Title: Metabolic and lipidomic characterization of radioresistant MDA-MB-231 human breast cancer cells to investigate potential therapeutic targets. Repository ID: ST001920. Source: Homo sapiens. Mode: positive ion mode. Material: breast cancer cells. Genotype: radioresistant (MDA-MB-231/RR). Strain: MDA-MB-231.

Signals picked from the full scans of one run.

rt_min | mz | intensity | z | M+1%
0.27 | 533.1 | 2.5e4 | - | -
0.27 | 581.1 | 2.1e4 | - | -
0.27 | 813.2 | 2.1e4 | - | -
0.27 | 623.2 | 2.0e4 | - | -
0.28 | 626.8 | 3.6e4 | - | -
0.28 | 792.4 | 3.0e4 | 1 | 59
0.28 | 1032.9 | 2.1e4 | - | -
0.28 | 599.8 | 2.0e4 | - | -
0.28 | 579.3 | 3.9e4 | 1 | 51
0.28 | 585.3 | 3.2e4 | - | -
0.28 | 808.5 | 2.9e4 | - | -
0.28 | 562.7 | 2.8e4 | - | -
0.28 | 718.3 | 2.7e4 | - | -
0.28 | 733.8 | 2.6e4 | - | -
0.28 | 508.4 | 2.3e4 | - | -
0.28 | 642.2 | 2.2e4 | - | -
0.28 | 836.1 | 2.2e4 | - | -
0.28 | 1169.3 | 2.1e4 | - | -
0.28 | 804.8 | 4.2e4 | - | -
0.28 | 821.3 | 3.1e4 | 1 | 59
0.28 | 774.9 | 2.6e4 | - | -
0.28 | 586.2 | 2.6e4 | - | -
0.28 | 835.1 | 2.5e4 | - | -
0.28 | 596.8 | 2.1e4 | - | -
0.28 | 985.4 | 3.3e4 | - | -
0.28 | 814.5 | 2.7e4 | - | -
0.28 | 685.1 | 2.6e4 | - | -
0.28 | 591.9 | 2.6e4 | - | -
0.28 | 680.0 | 2.5e4 | - | -
0.28 | 835.2 | 2.2e4 | - | -
0.28 | 1047.0 | 2.0e4 | - | -
0.28 | 717.4 | 2.0e4 | - | -
0.28 | 685.5 | 2.0e4 | - | -
0.28 | 832.2 | 3.0e4 | - | -
0.28 | 810.4 | 2.7e4 | - | -
0.28 | 1040.3 | 2.2e4 | 1 | 86
0.28 | 836.8 | 2.0e4 | - | -
0.29 | 785.0 | 4.0e4 | - | -
0.29 | 734.3 | 3.3e4 | - | -
0.29 | 777.2 | 3.2e4 | - | -
0.29 | 627.7 | 2.6e4 | - | -
0.29 | 687.9 | 2.3e4 | - | -
0.29 | 631.2 | 2.1e4 | - | -
0.29 | 820.3 | 4.4e4 | - | -
0.29 | 1010.0 | 4.2e4 | - | -
0.29 | 895.7 | 3.8e4 | - | -
0.29 | 703.5 | 3.0e4 | - | -
0.29 | 1168.4 | 2.4e4 | 1 | 85
0.29 | 687.3 | 2.3e4 | - | -
0.29 | 773.2 | 2.1e4 | - | -
0.29 | 895.2 | 3.1e4 | - | -
0.29 | 632.9 | 2.8e4 | - | -
0.29 | 641.2 | 2.6e4 | - | -
0.29 | 794.4 | 2.6e4 | - | -
0.29 | 598.6 | 2.4e4 | - | -
0.29 | 1068.8 | 2.0e4 | - | -
0.29 | 774.5 | 3.1e4 | - | -
0.29 | 824.8 | 3.1e4 | - | -
0.29 | 615.0 | 2.8e4 | - | -
0.29 | 792.5 | 2.1e4 | 1 | 81
0.29 | 907.6 | 3.4e4 | - | -
0.29 | 775.4 | 3.1e4 | - | -
0.29 | 591.7 | 2.6e4 | - | -
0.29 | 576.2 | 2.6e4 | - | -
0.29 | 718.5 | 2.4e4 | - | -
0.29 | 810.1 | 2.1e4 | - | -
0.30 | 805.3 | 3.6e4 | 1 | 64
0.30 | 782.5 | 3.1e4 | - | -
0.30 | 612.2 | 2.7e4 | - | -
0.30 | 986.6 | 2.7e4 | - | -
0.30 | 840.8 | 2.3e4 | - | -
0.30 | 824.1 | 2.1e4 | - | -
0.30 | 1013.9 | 4.5e4 | - | -
0.30 | 832.5 | 3.9e4 | - | -
0.30 | 580.6 | 2.3e4 | - | -
0.30 | 808.9 | 2.2e4 | - | -
0.30 | 522.0 | 2.2e4 | - | -
0.30 | 920.3 | 2.1e4 | - | -
0.30 | 818.2 | 4.0e4 | - | -
0.30 | 833.0 | 3.8e4 | - | -
0.30 | 814.9 | 3.0e4 | - | -
0.30 | 531.8 | 2.4e4 | - | -
0.30 | 732.1 | 2.2e4 | - | -
0.30 | 825.6 | 2.2e4 | - | -
0.30 | 1039.0 | 2.1e4 | - | -
0.30 | 805.2 | 4.3e4 | 1 | 54
0.30 | 1036.9 | 3.0e4 | - | -
0.30 | 985.0 | 2.8e4 | - | -
0.30 | 575.3 | 2.3e4 | - | -
0.30 | 1033.3 | 2.2e4 | - | -
0.30 | 641.0 | 2.1e4 | - | -
0.30 | 1014.4 | 3.9e4 | 1 | 41
0.30 | 721.4 | 2.8e4 | - | -
0.30 | 522.7 | 2.2e4 | - | -
0.30 | 773.9 | 2.1e4 | - | -
0.31 | 612.9 | 3.4e4 | - | -
0.31 | 762.6 | 3.2e4 | 1 | 74
0.31 | 591.2 | 2.7e4 | - | -
0.31 | 537.1 | 2.4e4 | - | -
0.31 | 894.4 | 2.2e4 | - | -
